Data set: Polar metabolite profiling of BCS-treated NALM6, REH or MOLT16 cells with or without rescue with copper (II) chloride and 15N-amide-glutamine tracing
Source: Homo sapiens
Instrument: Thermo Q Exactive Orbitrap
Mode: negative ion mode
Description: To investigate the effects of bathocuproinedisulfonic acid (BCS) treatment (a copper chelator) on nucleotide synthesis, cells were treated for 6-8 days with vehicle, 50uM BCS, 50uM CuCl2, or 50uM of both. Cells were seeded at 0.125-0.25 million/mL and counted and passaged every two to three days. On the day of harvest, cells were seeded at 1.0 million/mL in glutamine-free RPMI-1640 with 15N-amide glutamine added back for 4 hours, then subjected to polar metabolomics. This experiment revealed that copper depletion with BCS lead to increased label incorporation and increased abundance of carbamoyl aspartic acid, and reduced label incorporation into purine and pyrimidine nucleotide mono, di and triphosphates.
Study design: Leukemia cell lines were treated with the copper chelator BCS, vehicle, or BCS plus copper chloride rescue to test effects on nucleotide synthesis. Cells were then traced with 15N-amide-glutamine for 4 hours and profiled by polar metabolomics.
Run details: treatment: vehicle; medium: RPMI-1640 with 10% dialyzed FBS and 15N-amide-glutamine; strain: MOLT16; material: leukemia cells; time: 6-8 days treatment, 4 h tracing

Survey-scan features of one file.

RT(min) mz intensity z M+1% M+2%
7.25 151.053 9.8e5 - - -
7.25 246.031 9.4e5 - - -
7.25 390.037 9.0e5 - - -
7.25 385.090 8.8e5 1 22 -
7.25 275.041 8.8e5 1 14 -
7.25 333.047 8.4e5 1 25 -
7.25 393.050 8.2e5 - - -
7.25 231.052 8.1e5 - - -
7.25 83.014 7.8e5 - - -
7.25 133.016 7.6e5 - - -
7.25 247.047 7.4e5 - - -
7.25 122.008 7.4e5 - - -
7.25 187.026 7.3e5 - - -
7.25 319.049 7.3e5 - - -
7.25 274.057 7.1e5 - - -
7.25 235.047 7.1e5 - - -
7.25 116.037 7.1e5 - - -
7.25 274.026 7.0e5 - - -
7.25 407.064 6.8e5 - - -
7.25 292.012 6.8e5 - - -
7.25 287.042 6.7e5 - - -
7.25 123.017 6.2e5 - - -
7.25 493.065 6.1e5 - - -
7.25 347.044 6.1e5 - - -
7.25 256.047 5.8e5 - - -
7.25 291.036 5.4e5 - - -
7.25 199.026 5.3e5 - - -
7.25 452.042 5.3e5 - - -
7.25 274.038 5.2e5 - - -
7.25 389.054 4.9e5 - - -
7.25 373.023 4.9e5 - - -
7.25 417.049 4.9e5 - - -
7.25 303.084 4.8e5 - - -
7.25 342.095 4.8e5 - - -
7.25 362.055 4.7e5 - - -
7.25 192.053 4.7e5 - - -
7.25 313.105 4.6e5 - - -
7.25 245.972 4.6e5 - - -
7.25 447.060 4.6e5 - - -
7.25 351.960 4.5e5 - - -
7.25 91.250 4.5e5 - - -
7.25 377.054 4.4e5 - - -
7.25 439.046 4.4e5 - - -
7.25 322.997 4.4e5 - - -
7.25 255.063 4.3e5 - - -
7.25 136.042 4.2e5 - - -
7.25 379.070 4.2e5 - - -
7.25 193.037 4.1e5 - - -
7.25 254.016 4.1e5 - - -
7.25 229.959 4.1e5 - - -
7.25 345.028 4.0e5 - - -
7.25 571.016 3.9e5 - - -
7.25 293.052 3.9e5 - - -
7.25 183.079 3.8e5 - - -
7.25 301.068 3.8e5 - - -
7.25 122.026 3.8e5 - - -
7.25 245.031 3.5e5 - - -
7.25 169.063 3.4e5 - - -
7.25 465.070 3.3e5 - - -
7.25 513.046 3.2e5 - - -
7.25 72.993 3.2e5 - - -
7.25 261.043 3.1e5 - - -
7.25 381.032 3.0e5 - - -
7.25 286.920 3.0e5 - - -
7.25 381.049 3.0e5 - - -
7.25 419.065 3.0e5 - - -
7.25 307.048 3.0e5 - - -
7.25 301.038 2.9e5 - - -
7.25 381.971 2.9e5 - - -
7.25 292.068 2.8e5 - - -
7.25 189.042 2.8e5 - - -
7.25 140.037 2.8e5 - - -
7.25 139.053 2.8e5 - - -
7.25 368.983 2.8e5 - - -
7.25 271.058 2.8e5 - - -
7.25 125.037 2.8e5 - - -
7.25 523.076 2.7e5 - - -
7.25 523.133 2.7e5 - - -
7.25 133.042 2.6e5 - - -
7.25 311.053 2.6e5 - - -
7.25 263.041 2.6e5 - - -
7.25 201.089 2.6e5 - - -
7.25 169.016 2.5e5 - - -
7.25 237.063 2.5e5 - - -
7.25 118.053 2.4e5 - - -
7.25 229.084 2.4e5 - - -
7.25 386.974 2.3e5 - - -
7.25 293.033 2.3e5 - - -
7.25 277.057 2.3e5 - - -
7.25 436.046 2.3e5 - - -
7.25 203.057 2.3e5 - - -
7.25 289.057 2.3e5 - - -
7.25 124.990 2.3e5 - - -
7.25 73.030 2.3e5 - - -
7.25 507.018 2.3e5 - - -
7.25 295.886 2.2e5 - - -
7.25 382.064 2.2e5 - - -
7.25 197.979 2.1e5 - - -
7.25 258.063 2.1e5 - - -
7.25 458.904 2.1e5 - - -
7.25 539.008 2.1e5 - - -
7.25 425.990 2.1e5 - - -
7.25 519.968 2.1e5 - - -
7.25 285.035 2.1e5 - - -
7.25 156.032 2.0e5 - - -
7.25 242.025 2.0e5 - - -
7.25 199.992 2.0e5 - - -
7.25 318.065 2.0e5 - - -
7.25 444.966 2.0e5 - - -
7.25 273.043 1.9e5 - - -
7.25 244.047 1.9e5 - - -
7.25 457.057 1.9e5 - - -
7.25 284.042 1.9e5 - - -
7.25 651.092 1.9e5 - - -
7.25 423.999 1.9e5 - - -
7.25 423.060 1.8e5 - - -
7.25 353.976 1.7e5 - - -
7.25 283.094 1.7e5 - - -
7.25 579.002 1.7e5 - - -
7.25 377.036 1.7e5 - - -
7.25 571.061 1.6e5 - - -
7.25 113.001 1.6e5 - - -
7.25 377.073 1.6e5 - - -
7.25 217.977 1.6e5 - - -
7.25 307.004 1.5e5 - - -
7.25 321.986 1.5e5 - - -
7.25 317.033 1.5e5 - - -
7.25 348.030 1.5e5 - - -
7.25 198.006 1.5e5 - - -
7.25 184.026 1.4e5 - - -
7.27 413.085 3.2e5 - - -
7.27 465.101 2.4e5 - - -
7.27 244.008 1.5e5 - - -
7.27 230.011 2.4e6 - - -
7.27 99.009 1.6e6 - - -
7.27 155.048 6.7e5 - - -
7.27 197.032 5.0e5 - - -
7.29 232.007 2.0e5 - - -
7.30 177.042 1.3e6 - - -
7.30 241.021 1.2e6 - - -
7.30 150.003 8.3e5 - - -
7.30 126.021 4.4e5 - - -
7.30 202.037 2.6e5 - - -
7.30 286.057 1.6e5 - - -
7.32 106.042 1.3e6 - - -
7.32 88.988 6.2e5 - - -
7.32 121.031 5.5e5 - - -
7.32 231.015 3.4e5 - - -
7.32 204.052 2.2e5 - - -
7.32 115.078 2.0e5 - - -
7.32 199.172 1.8e5 - - -
7.34 275.997 9.0e5 - - -
7.34 273.074 6.1e5 - - -
7.34 353.037 2.3e5 - - -
7.34 504.081 1.9e5 - - -
7.34 790.939 2.4e6 1 40 -
7.34 304.068 2.2e6 1 12 -
7.34 431.095 2.2e6 1 16 5
7.34 161.011 1.4e6 - - -
7.34 518.964 7.3e5 - - -
7.34 127.005 7.1e5 - - -
7.34 201.983 4.4e5 - - -
7.34 171.043 4.4e5 - - -
7.34 187.099 3.8e5 - - -
7.34 373.023 3.5e5 - - -
7.34 594.981 3.4e5 1 34 -
7.34 307.068 3.2e5 - - -
7.34 302.052 2.9e5 - - -
7.34 334.991 2.9e5 - - -
7.34 317.052 2.9e5 - - -
7.34 215.068 2.5e5 - - -
7.34 273.062 2.5e5 - - -
7.34 154.964 2.4e5 - - -
7.34 359.111 2.2e5 - - -
7.34 360.027 2.0e5 - - -
7.34 257.031 1.8e5 - - -
7.34 277.944 1.7e5 - - -
7.34 181.063 1.5e5 - - -
7.34 415.100 1.5e5 - - -
7.34 254.032 1.4e5 - - -
7.37 112.990 1.0e6 - - -
7.37 361.023 9.2e5 1 25 -
7.37 120.072 8.3e5 - - -
7.37 201.053 7.6e5 - - -
7.37 139.991 4.4e5 - - -
7.37 227.006 4.4e5 - - -
7.37 593.961 4.3e5 - - -
7.37 200.019 4.3e5 - - -
7.37 245.972 4.2e5 - - -
7.37 230.991 3.5e5 - - -
7.37 113.998 3.4e5 - - -
7.37 337.013 3.4e5 - - -
7.37 143.109 3.4e5 - - -
7.37 608.975 3.3e5 - - -
7.37 196.980 3.1e5 - - -
7.37 131.000 3.1e5 - - -
7.37 296.476 2.7e5 - - -
7.37 153.993 2.6e5 - - -
7.37 104.036 2.5e5 - - -
7.37 137.026 2.4e5 - - -
